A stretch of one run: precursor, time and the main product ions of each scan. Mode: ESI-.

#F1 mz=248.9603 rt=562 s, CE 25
(112.984, 999)

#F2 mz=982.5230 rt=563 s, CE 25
(89.914, 42)
(102.956, 38)
(112.984, 999)
(137.110, 32)
(146.870, 29)
(180.972, 70)
(226.092, 30)
(267.313, 35)
(375.696, 39)
(440.251, 35)
(517.994, 39)

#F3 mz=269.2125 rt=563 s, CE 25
(111.043, 113)
(174.974, 78)
(225.222, 86)
(269.213, 999)

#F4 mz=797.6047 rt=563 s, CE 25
(81.955, 27)
(168.042, 25)
(224.069, 16)
(241.217, 312)
(267.232, 11)
(282.250, 13)
(287.287, 16)
(288.293, 999)
(448.285, 16)
(466.293, 53)
(734.951, 11)
(737.457, 17)
(737.584, 324)

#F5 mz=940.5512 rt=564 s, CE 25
(112.984, 999)
(180.973, 56)
(250.877, 19)
(299.127, 26)
(658.189, 23)

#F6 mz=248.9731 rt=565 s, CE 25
(112.984, 10)
(248.973, 999)

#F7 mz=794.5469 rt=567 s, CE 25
(95.992, 19)
(168.043, 26)
(224.068, 19)
(255.207, 45)
(255.233, 614)
(255.260, 33)
(274.091, 24)
(281.249, 999)
(281.280, 43)
(303.233, 31)
(335.149, 19)
(361.744, 21)
(480.308, 50)
(744.555, 443)

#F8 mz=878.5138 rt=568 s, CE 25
(106.865, 62)
(108.143, 61)
(125.129, 70)
(148.168, 91)
(152.995, 201)
(266.743, 81)
(281.249, 162)
(283.264, 306)
(327.232, 108)
(372.456, 82)
(419.258, 358)
(459.253, 104)
(546.281, 321)
(723.491, 97)
(810.527, 999)
(878.511, 300)

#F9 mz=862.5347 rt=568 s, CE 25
(78.084, 30)
(93.872, 30)
(102.955, 999)
(192.968, 28)
(291.940, 32)
(305.251, 31)
(449.144, 29)
(486.283, 28)
(535.887, 31)
(576.951, 32)

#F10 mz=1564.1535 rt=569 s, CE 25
(82.038, 19)
(82.730, 52)
(91.499, 21)
(97.473, 41)
(97.479, 103)
(115.465, 22)
(219.855, 23)
(255.233, 454)
(281.249, 999)
(281.280, 44)
(445.744, 23)
(480.310, 47)
(555.699, 24)
(744.423, 30)
(744.555, 747)
(804.584, 54)

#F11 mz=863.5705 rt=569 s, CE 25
(78.957, 37)
(95.954, 77)
(102.955, 588)
(130.909, 32)
(152.995, 124)
(218.894, 36)
(223.001, 112)
(241.012, 369)
(281.249, 490)
(283.265, 367)
(297.038, 69)
(417.242, 46)
(419.257, 172)
(427.106, 42)
(541.400, 43)
(581.309, 138)
(863.565, 999)

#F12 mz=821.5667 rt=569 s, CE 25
(87.903, 369)
(281.249, 999)
(282.255, 409)
(354.380, 295)
(600.468, 368)
(771.569, 483)

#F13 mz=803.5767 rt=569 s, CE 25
(253.219, 831)
(255.234, 966)
(281.249, 999)
(287.073, 769)

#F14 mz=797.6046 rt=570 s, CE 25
(81.955, 23)
(135.039, 17)
(197.215, 18)
(241.217, 341)
(255.232, 45)
(256.236, 40)
(281.248, 130)
(282.252, 77)
(288.260, 27)
(288.293, 999)
(444.317, 20)
(466.292, 55)
(590.781, 21)
(737.585, 448)
(745.554, 63)

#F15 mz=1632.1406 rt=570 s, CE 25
(76.599, 38)
(97.477, 374)
(112.984, 999)
(119.548, 34)
(153.375, 42)
(189.313, 42)
(230.446, 58)
(260.511, 47)
(260.540, 41)
(281.247, 78)
(319.070, 42)
(546.611, 43)
(1132.542, 43)

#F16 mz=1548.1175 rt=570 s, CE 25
(78.957, 122)
(97.480, 648)
(152.995, 272)
(183.787, 111)
(185.294, 109)
(274.295, 134)
(281.249, 295)
(283.264, 772)
(417.243, 129)
(419.256, 681)
(437.267, 213)
(699.081, 129)
(701.514, 999)
(788.544, 608)
(875.382, 125)
(1036.340, 129)

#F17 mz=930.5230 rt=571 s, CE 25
(96.958, 102)
(102.956, 999)
(112.984, 165)
(170.943, 104)
(546.412, 92)

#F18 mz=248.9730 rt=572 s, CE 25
(248.919, 8)
(248.973, 999)
(249.016, 7)
(249.027, 7)

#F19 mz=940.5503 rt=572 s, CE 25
(112.984, 999)
(180.973, 50)
(281.249, 14)
(744.547, 11)
(872.490, 16)

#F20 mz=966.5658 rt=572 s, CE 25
(112.984, 999)
(180.972, 56)
(192.884, 30)
(276.231, 26)
(354.284, 26)

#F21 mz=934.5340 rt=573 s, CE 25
(112.984, 65)
(146.960, 230)
(174.955, 999)
(356.141, 54)
(514.023, 47)
(514.876, 55)
(536.190, 65)
(608.612, 53)
(796.546, 58)

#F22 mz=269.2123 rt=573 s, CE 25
(75.821, 60)
(86.787, 65)
(89.235, 57)
(97.478, 430)
(154.477, 66)
(179.909, 63)
(195.456, 65)
(202.657, 74)
(206.506, 73)
(269.212, 999)

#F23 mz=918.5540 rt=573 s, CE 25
(100.932, 226)
(115.919, 713)
(130.982, 230)
(142.854, 134)
(158.976, 999)
(442.724, 134)
(826.429, 137)
(881.928, 144)

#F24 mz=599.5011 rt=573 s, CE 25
(97.477, 999)
(104.934, 236)
(107.369, 225)

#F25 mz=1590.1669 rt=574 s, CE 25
(88.617, 26)
(95.216, 30)
(97.474, 64)
(97.481, 123)
(106.793, 31)
(109.431, 27)
(112.377, 29)
(155.025, 32)
(168.042, 34)
(230.446, 33)
(255.233, 157)
(281.248, 999)
(744.553, 290)
(770.573, 315)
(830.586, 34)
(928.102, 41)
(951.994, 34)
(1305.524, 40)

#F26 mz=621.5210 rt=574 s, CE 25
(82.777, 260)
(84.007, 999)
(84.607, 296)
(88.116, 270)
(97.475, 680)
(97.482, 702)
(207.588, 250)
(593.915, 308)

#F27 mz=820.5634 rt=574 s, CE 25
(249.037, 25)
(278.881, 30)
(281.249, 999)
(506.326, 64)
(581.129, 46)
(581.208, 51)
(619.188, 28)
(639.969, 31)
(647.554, 26)
(770.571, 275)

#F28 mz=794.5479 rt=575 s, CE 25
(83.893, 28)
(149.967, 29)
(168.041, 26)
(253.219, 67)
(255.233, 439)
(281.249, 999)
(281.280, 37)
(283.265, 46)
(289.833, 25)
(303.233, 44)
(480.310, 39)
(659.888, 31)
(744.553, 318)

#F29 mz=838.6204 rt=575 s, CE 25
(77.970, 24)
(255.233, 999)
(257.227, 46)
(281.249, 46)
(301.217, 109)
(494.364, 30)
(522.356, 44)
(540.369, 53)
(778.594, 411)

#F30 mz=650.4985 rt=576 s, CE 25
(97.478, 240)
(112.984, 999)
(154.566, 41)

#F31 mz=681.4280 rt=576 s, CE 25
(103.919, 681)
(175.912, 277)
(209.163, 245)
(305.957, 225)
(324.366, 219)
(396.422, 349)
(397.194, 660)
(509.209, 313)
(589.415, 246)
(635.422, 652)
(681.424, 999)

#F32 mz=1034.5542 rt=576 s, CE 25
(95.912, 38)
(112.984, 999)
(180.972, 84)
(248.961, 37)
(581.132, 57)
(581.213, 75)

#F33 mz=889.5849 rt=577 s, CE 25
(78.957, 61)
(102.955, 215)
(129.974, 50)
(152.995, 108)
(223.001, 65)
(241.012, 359)
(283.265, 309)
(295.239, 26)
(297.040, 32)
(301.255, 24)
(307.264, 441)
(419.258, 193)
(581.315, 128)
(596.938, 25)
(599.326, 34)
(606.531, 28)
(690.405, 29)
(718.439, 30)
(889.581, 999)

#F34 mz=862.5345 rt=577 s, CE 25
(102.956, 999)
(172.100, 55)
(214.103, 52)
(259.867, 56)
(276.113, 62)
(289.772, 54)
(431.074, 61)

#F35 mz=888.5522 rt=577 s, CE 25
(102.955, 999)
(128.958, 113)
(281.249, 88)
(323.117, 47)
(359.354, 46)
(737.411, 55)
(781.701, 57)

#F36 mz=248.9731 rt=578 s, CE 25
(112.984, 6)
(248.973, 999)

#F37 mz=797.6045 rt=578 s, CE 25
(239.991, 104)
(241.217, 360)
(242.221, 207)
(288.293, 999)
(289.296, 731)
(316.687, 91)
(394.205, 86)
(516.420, 81)
(694.857, 99)
(738.586, 581)

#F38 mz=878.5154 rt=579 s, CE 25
(78.957, 193)
(92.926, 440)
(139.088, 143)
(152.193, 157)
(152.995, 340)
(242.939, 168)
(281.248, 230)
(419.256, 315)
(548.269, 232)
(576.529, 196)
(624.385, 190)
(683.511, 169)
(736.093, 198)
(810.522, 999)

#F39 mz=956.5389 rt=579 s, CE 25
(102.955, 999)
(112.984, 283)
(416.340, 76)
(581.169, 228)
(658.640, 73)
(810.762, 75)

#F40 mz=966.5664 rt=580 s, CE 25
(97.478, 83)
(100.633, 14)
(112.984, 999)
(116.818, 14)
(147.900, 15)
(180.973, 52)
(341.444, 16)

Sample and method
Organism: Homo sapiens
MS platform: Thermo Q Exactive Orbitrap
Sample: blank injection
Study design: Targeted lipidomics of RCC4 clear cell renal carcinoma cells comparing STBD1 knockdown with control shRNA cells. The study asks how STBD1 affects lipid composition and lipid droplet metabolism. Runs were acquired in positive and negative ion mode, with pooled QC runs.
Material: renal cancer cells
Medium: DMEM with 10% fetal bovine serum
Genotype: control shRNA (shNC)
Method: negative ion mode
Strain: RCC4
Extract: methanol-chloroform lipid extraction
Dataset: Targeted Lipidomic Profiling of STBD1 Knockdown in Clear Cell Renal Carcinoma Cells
